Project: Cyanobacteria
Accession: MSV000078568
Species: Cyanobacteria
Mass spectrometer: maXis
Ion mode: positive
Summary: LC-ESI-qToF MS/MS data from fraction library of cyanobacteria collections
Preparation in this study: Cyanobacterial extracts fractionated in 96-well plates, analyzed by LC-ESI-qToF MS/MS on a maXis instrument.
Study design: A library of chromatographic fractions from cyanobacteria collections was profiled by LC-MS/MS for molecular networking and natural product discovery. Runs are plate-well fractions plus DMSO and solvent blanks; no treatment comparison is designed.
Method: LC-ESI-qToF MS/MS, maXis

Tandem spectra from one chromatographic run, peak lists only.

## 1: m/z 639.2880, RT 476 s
weak, <20%: 136.051	187.107	189.127	314.186	345.146	450.169	456.211	534.312	551.219	592.447	611.229 | strong, >20%: 535.272	579.259	580.265

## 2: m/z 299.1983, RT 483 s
weak, <20%: 121.105	137.096	196.180	203.057	219.207	228.109	237.222	238.227	239.225	255.232	259.288	285.155	297.253 | strong, >20%: 299.195

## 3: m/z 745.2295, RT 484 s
weak, <20%: 150.054	204.063	264.100	481.160	483.165	527.166	528.174	529.162	530.163	743.528 | strong, >20%: 263.099	309.105	310.104	743.221

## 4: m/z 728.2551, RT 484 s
weak, <20%: 242.122	285.107	461.176	505.185	507.187	509.185	724.245 | strong, >20%: 128.069	241.118	287.123	288.127	725.247	726.250	728.244

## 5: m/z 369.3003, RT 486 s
weak, <20%: 99.046	120.017	165.054	196.043	214.925	268.098	279.124	291.189	299.198	300.214	326.090	330.655	367.277 | strong, >20%: 369.296

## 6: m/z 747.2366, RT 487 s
weak, <20%: 150.051	247.107	291.093	310.107	528.172	529.166	530.166	531.159	534.132	745.142 | strong, >20%: 309.105	527.167	745.234	747.226

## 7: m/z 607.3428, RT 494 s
strong, >20%: 137.130	140.066	237.140	276.155	306.140	315.183	349.147	409.159	453.203	458.953	476.210	488.212	531.225	605.429

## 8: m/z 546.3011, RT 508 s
weak, <20%: 221.035	250.178	251.164	279.175	280.182	366.907	412.242	413.251	446.203	447.212	448.205	510.312	546.298 | strong, >20%: 278.172

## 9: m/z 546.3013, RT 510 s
weak, <20%: 119.083	250.175	277.161	279.176	291.111	292.116	380.215	410.230	412.247	413.255	446.204	447.209	448.208 | strong, >20%: 278.172

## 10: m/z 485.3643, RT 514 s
weak, <20%: 135.112	156.061	203.103	278.901	281.095	323.077	382.416	398.719	418.272	437.260	442.190	482.294	483.330 | strong, >20%: 485.358

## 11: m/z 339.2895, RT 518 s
strong, >20%: 147.076	152.044	213.067	268.130	273.048	277.178	282.903	302.130	307.698	322.350	336.883	337.193	337.226

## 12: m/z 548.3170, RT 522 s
weak, <20%: 154.089	226.953	232.168	336.241	410.223	413.245	446.199	447.208	463.214	528.983 | strong, >20%: 278.170	279.173	412.245	548.314

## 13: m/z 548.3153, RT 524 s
weak, <20%: 118.121	226.938	262.136	283.152	413.256	428.248	447.209	448.226	449.211	546.299 | strong, >20%: 278.173	279.176	412.242	548.314

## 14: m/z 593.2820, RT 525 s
weak, <20%: 226.948	263.119	447.214	460.223	461.233	462.235	492.250	505.219	534.256	535.256	564.238	565.288 | strong, >20%: 533.254	593.274

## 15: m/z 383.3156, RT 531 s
weak, <20%: 166.017	214.902	253.086	273.029	295.193	302.219	307.078	313.207	323.313	325.252	330.192	331.212	381.296 | strong, >20%: 383.311

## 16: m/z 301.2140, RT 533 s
weak, <20%: 126.097	166.166	177.162	191.183	208.143	237.220	239.233	240.238	256.250	259.251	276.260 | strong, >20%: 257.244	258.250	301.210

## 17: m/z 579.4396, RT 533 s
weak, <20%: 156.134	217.140	223.126	301.171	302.213	318.191	327.251	335.089	476.155	480.142	487.299	576.363	577.445 | strong, >20%: 301.210

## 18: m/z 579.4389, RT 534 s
weak, <20%: 189.171	237.106	248.045	299.304	300.121	302.212	304.221	335.246	435.220	435.349	576.351	577.368 | strong, >20%: 301.210	579.433

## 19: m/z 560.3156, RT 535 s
weak, <20%: 278.207	303.215	306.203	307.204	308.202	426.256	427.258	460.220	461.230	525.336	558.554	560.310 | strong, >20%: 301.211	302.212

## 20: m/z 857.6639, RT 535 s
weak, <20%: 243.089	250.071	277.142	303.217	329.184	361.191	501.361	511.191	619.505	653.396	789.486	853.499 | strong, >20%: 301.210	302.212

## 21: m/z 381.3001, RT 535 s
weak, <20%: 85.907	173.128	255.295	263.231	281.263	295.191	297.234	301.213	302.221	314.216	320.239 | strong, >20%: 313.203	379.279	381.295

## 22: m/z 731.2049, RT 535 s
weak, <20%: 180.023	250.086	379.274	728.174	729.434 | strong, >20%: 208.059	249.084	426.120	428.114	467.143	469.142	513.133	729.197	731.200

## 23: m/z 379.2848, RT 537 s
weak, <20%: 172.111	181.991	209.069	239.149	279.194	286.160	302.225	331.217	373.109	377.400 | strong, >20%: 295.192	301.208	313.202	379.282

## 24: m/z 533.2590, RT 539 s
weak, <20%: 119.088	151.072	295.194	428.178	444.245	461.234	486.206	500.218	501.223	502.224	516.246	531.280 | strong, >20%: 515.243	533.252

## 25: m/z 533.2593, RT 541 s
weak, <20%: 225.083	303.738	445.275	459.250	471.252	473.250	477.221	486.195	516.246	517.243	529.372	530.381 | strong, >20%: 515.243	533.252

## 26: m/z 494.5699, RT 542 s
weak, <20%: 192.147	226.943	238.915	242.289	250.166	288.919	296.087	317.159	352.129	362.922	365.741	407.234	433.151 | strong, >20%: 494.567

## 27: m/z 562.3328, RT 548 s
weak, <20%: 189.179	226.947	235.128	276.156	307.205	317.205	362.928	366.899	460.230	461.230	560.404	562.326 | strong, >20%: 306.202	426.262

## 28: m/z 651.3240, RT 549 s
weak, <20%: 226.955	229.075	353.206	532.055	550.414	561.277	592.304	603.424	633.289 | strong, >20%: 562.284	574.291	589.281	590.286	651.316

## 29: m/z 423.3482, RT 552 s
weak, <20%: 194.991	222.142	255.173	288.923	295.193	314.230	331.217	343.709	352.155	385.177	386.271	421.224	421.298 | strong, >20%: 423.344

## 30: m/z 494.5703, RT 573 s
weak, <20%: 158.960	190.004	215.101	218.809	226.952	288.922	342.180	368.992	381.298	409.773	427.252	430.922	481.089 | strong, >20%: 494.565

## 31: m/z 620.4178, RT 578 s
weak, <20%: 137.060	226.977	264.123	280.885	362.941	418.854	463.143	480.852	491.138	523.276	553.317	577.163 | strong, >20%: 263.123	620.412

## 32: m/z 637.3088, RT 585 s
weak, <20%: 158.960	226.949	362.924	430.913	473.232	498.899	515.242	560.269	587.269	588.265	620.293 | strong, >20%: 559.268	619.293	637.301

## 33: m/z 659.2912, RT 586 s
strong, >20%: 483.209	522.196	538.225	556.261	583.260	584.269	599.258	600.265	609.252	610.257	627.256	628.261	641.266	642.281

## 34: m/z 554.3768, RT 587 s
strong, >20%: 87.920	156.046	217.116	221.076	232.121	377.276	422.819	523.194	543.867	544.736	551.362	551.408	551.628	552.866

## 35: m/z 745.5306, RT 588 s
weak, <20%: 200.961	220.934	226.959	288.935	301.208	399.253	402.324	402.795	408.320	540.281	613.249	619.589	743.501 | strong, >20%: 745.521

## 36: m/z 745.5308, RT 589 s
weak, <20%: 182.077	183.080	206.129	226.952	325.155	333.179	385.450	393.297	401.750	434.317	468.908	582.874	743.503 | strong, >20%: 745.522

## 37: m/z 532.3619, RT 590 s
weak, <20%: 207.128	235.124	243.083	254.135	260.903	336.767	498.940	502.864	509.339	517.506	529.369	530.321 | strong, >20%: 532.356

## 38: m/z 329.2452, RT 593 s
weak, <20%: 101.959	111.114	235.192	243.285	249.257	261.196	267.267	285.285	286.279	286.320	286.744	290.884	304.286 | strong, >20%: 329.243

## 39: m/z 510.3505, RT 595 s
weak, <20%: 184.116	191.100	226.949	342.185	415.769	474.805	485.653	489.802	499.354	507.869	508.065	508.329 | strong, >20%: 508.578	510.345

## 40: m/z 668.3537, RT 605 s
weak, <20%: 81.083	114.053	166.084	185.097	319.235	402.163	450.280	479.241	480.249	521.286	579.294	580.303 | strong, >20%: 184.096	668.347

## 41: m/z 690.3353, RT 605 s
weak, <20%: 275.162	329.230	359.216	420.891	428.282	555.235	556.864	598.250	601.269	633.320	687.452 | strong, >20%: 328.224	370.235	690.332

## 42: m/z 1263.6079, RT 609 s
weak, <20%: 591.294	602.966	612.263	632.727	642.134	642.179	644.559	645.296	645.378	646.300	1195.116	1244.749 | strong, >20%: 643.286	644.289

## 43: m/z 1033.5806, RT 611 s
weak, <20%: 226.952	267.128	268.972	326.110	418.870	465.225	479.007	643.460	645.292	646.299	722.838	740.778 | strong, >20%: 643.286	644.290

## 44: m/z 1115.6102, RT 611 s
weak, <20%: 226.949	242.930	369.786	417.141	430.905	432.905	446.742	498.893	580.276	621.304	951.532 | strong, >20%: 622.304	643.286	644.288

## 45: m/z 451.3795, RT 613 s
weak, <20%: 127.107	206.007	256.266	317.149	338.344	383.832	413.269	414.250	449.352 | strong, >20%: 381.290	451.374

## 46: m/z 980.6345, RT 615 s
weak, <20%: 93.891	175.098	226.947	317.184	336.924	508.582	540.250	645.307	646.289	709.699	847.751	902.729 | strong, >20%: 643.291	644.293

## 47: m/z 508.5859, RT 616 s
strong, >20%: 173.021	190.896	226.948	268.297	284.845	301.211	306.885	323.348	337.161	371.169	465.779	491.419	505.339

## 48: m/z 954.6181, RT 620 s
weak, <20%: 226.951	301.167	334.306	362.931	397.223	494.573	529.685	643.095	643.409	645.297	774.831	862.512 | strong, >20%: 643.289	644.290

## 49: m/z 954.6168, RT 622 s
weak, <20%: 226.947	236.130	242.922	306.897	494.576	532.451	645.291	803.508	900.704	933.097	938.650	950.646 | strong, >20%: 643.287	644.292

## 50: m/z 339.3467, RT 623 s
strong, >20%: 95.083	108.086	114.090	123.115	126.135	139.114	184.173	226.218	282.270	284.298	303.304	304.311	321.315	337.202

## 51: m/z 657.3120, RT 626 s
weak, <20%: 172.119	184.889	226.947	235.124	382.253	452.724	456.840	483.151	524.825	539.244	585.279	586.282	595.766 | strong, >20%: 657.303

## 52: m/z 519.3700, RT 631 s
strong, >20%: 158.963	162.906	224.878	301.192	452.379	457.017	476.226	502.358	515.356	516.544	516.852	517.270	517.522	519.367

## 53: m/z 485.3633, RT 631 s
weak, <20%: 145.100	208.062	216.917	226.947	231.104	374.044	385.744	388.952	429.084	431.265	441.309	469.412	482.543 | strong, >20%: 485.357

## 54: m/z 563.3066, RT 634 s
weak, <20%: 226.948	362.926	430.909	434.238	435.254	436.259	447.215	448.222	461.232	534.257	535.299	536.301	561.286 | strong, >20%: 563.300

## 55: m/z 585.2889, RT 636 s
weak, <20%: 147.120	192.956	198.974	226.947	301.212	312.905	326.312	329.238	380.853	448.794	458.889	548.846	555.361 | strong, >20%: 585.281

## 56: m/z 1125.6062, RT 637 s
weak, <20%: 226.951	228.955	362.928	484.333	562.202	562.853	563.389	565.310	585.291	621.310	634.885	1081.244 | strong, >20%: 563.299	564.303

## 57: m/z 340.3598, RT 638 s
weak, <20%: 111.115	125.093	143.119	170.187	246.924	276.692	281.724	283.276	297.812	298.301	321.312	338.338	338.666 | strong, >20%: 340.357

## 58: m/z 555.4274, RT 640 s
weak, <20%: 135.052	158.967	159.965	230.938	270.320	353.917	393.274	420.797	485.390	488.780	489.336	493.567	552.617 | strong, >20%: 555.424

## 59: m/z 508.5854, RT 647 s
weak, <20%: 226.950	235.213	238.143	268.324	268.960	306.906	335.188	376.373	439.143	441.293	442.877	474.814	506.433 | strong, >20%: 508.579

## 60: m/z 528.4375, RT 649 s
weak, <20%: 158.962	249.187	277.165	457.841	526.418 | strong, >20%: 226.953	271.321	365.265	429.191	462.259	497.314	525.642	526.852	528.430

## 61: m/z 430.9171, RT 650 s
weak, <20%: 159.969	160.967	216.846	227.956	250.883	252.871	320.860	362.917	363.259	365.056	428.720	430.914 | strong, >20%: 158.962	226.950

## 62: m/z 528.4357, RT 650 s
weak, <20%: 184.894	208.910	227.946	264.924	289.236	352.353	362.342	416.698	458.330	459.335	525.601 | strong, >20%: 226.951	430.909	528.430

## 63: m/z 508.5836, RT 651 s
weak, <20%: 158.961	190.897	192.065	211.103	221.112	238.931	256.139	256.301	306.911	330.888	342.829	363.208	441.293 | strong, >20%: 508.577

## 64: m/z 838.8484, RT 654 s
weak, <20%: 150.982	158.962	165.129	206.041	362.928	430.916	499.938	566.890	634.882	680.822	703.870	770.854 | strong, >20%: 226.951	702.856

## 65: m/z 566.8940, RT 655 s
weak, <20%: 160.971	227.954	393.219	436.255	536.275	537.049	564.424 | strong, >20%: 158.962	226.951	294.937	362.926	430.913	563.302	564.303

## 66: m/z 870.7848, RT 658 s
weak, <20%: 162.021	249.104	322.867	566.890	634.875	702.867	755.771	758.746	772.287	780.150	820.981 | strong, >20%: 226.952	362.923	430.912

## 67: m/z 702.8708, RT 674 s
weak, <20%: 127.056	159.965	261.148	294.934	318.835	431.916	566.890	634.882	702.875 | strong, >20%: 158.962	226.951	362.923	430.914	498.899

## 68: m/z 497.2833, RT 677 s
weak, <20%: 158.963	242.277	244.961	270.310	283.099	294.934	358.165	362.925	381.258	453.793	497.277 | strong, >20%: 226.951	494.564	495.566

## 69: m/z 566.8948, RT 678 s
weak, <20%: 309.123	352.803	427.253	431.911	470.351	564.308 | strong, >20%: 158.962	226.950	294.939	348.249	349.257	362.929	430.915	498.891

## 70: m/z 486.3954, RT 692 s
weak, <20%: 115.074	216.916	226.948	234.108	292.230	334.809	398.300	405.269	429.658	441.309	452.801	483.336 | strong, >20%: 486.391

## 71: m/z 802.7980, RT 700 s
weak, <20%: 158.963	186.887	242.919	303.157	362.926	432.906	566.876	570.882	581.402	634.870	661.271 | strong, >20%: 226.948	430.914	498.902

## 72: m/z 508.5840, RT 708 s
weak, <20%: 226.950	235.137	244.927	255.308	256.262	302.212	318.799	337.821	385.296	393.358	473.389	475.028	507.021 | strong, >20%: 508.580

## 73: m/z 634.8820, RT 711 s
weak, <20%: 90.983	227.945	228.951	294.935	298.977	363.928	431.907	498.902	566.891	633.157 | strong, >20%: 158.963	226.950	362.926	430.910

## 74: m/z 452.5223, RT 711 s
weak, <20%: 180.985	214.248	228.268	302.196	315.190	320.110	381.279	450.211	450.743 | strong, >20%: 452.516

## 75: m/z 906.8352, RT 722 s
weak, <20%: 158.965	294.937	318.988	498.911	566.888	589.122	838.847 | strong, >20%: 226.951	227.956	362.926	430.911	634.878	702.865	770.847

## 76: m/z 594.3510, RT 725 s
weak, <20%: 158.957	184.886	226.950	232.904	240.282	320.854	326.318	338.280	358.276	377.280	388.853	592.661 | strong, >20%: 376.279	594.342

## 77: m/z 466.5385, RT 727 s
weak, <20%: 90.977	158.961	214.250	226.950	327.040	362.923	423.198	430.907	440.344	452.129	456.452	464.389	464.521 | strong, >20%: 466.536

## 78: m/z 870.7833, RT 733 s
weak, <20%: 90.999	295.013	499.023	499.131	556.999	635.036	738.161	839.031	868.805 | strong, >20%: 159.003	227.005	363.020	431.026	567.033

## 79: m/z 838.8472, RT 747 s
weak, <20%: 432.138	460.435	499.158	569.183	635.204	636.204	704.219	771.246 | strong, >20%: 159.045	227.066	363.110	431.133	567.178	703.220

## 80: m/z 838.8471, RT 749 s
weak, <20%: 141.877	159.004	165.127	228.014	295.017	363.018	364.023	499.027	567.037	635.032	703.052	771.054 | strong, >20%: 227.009	431.020
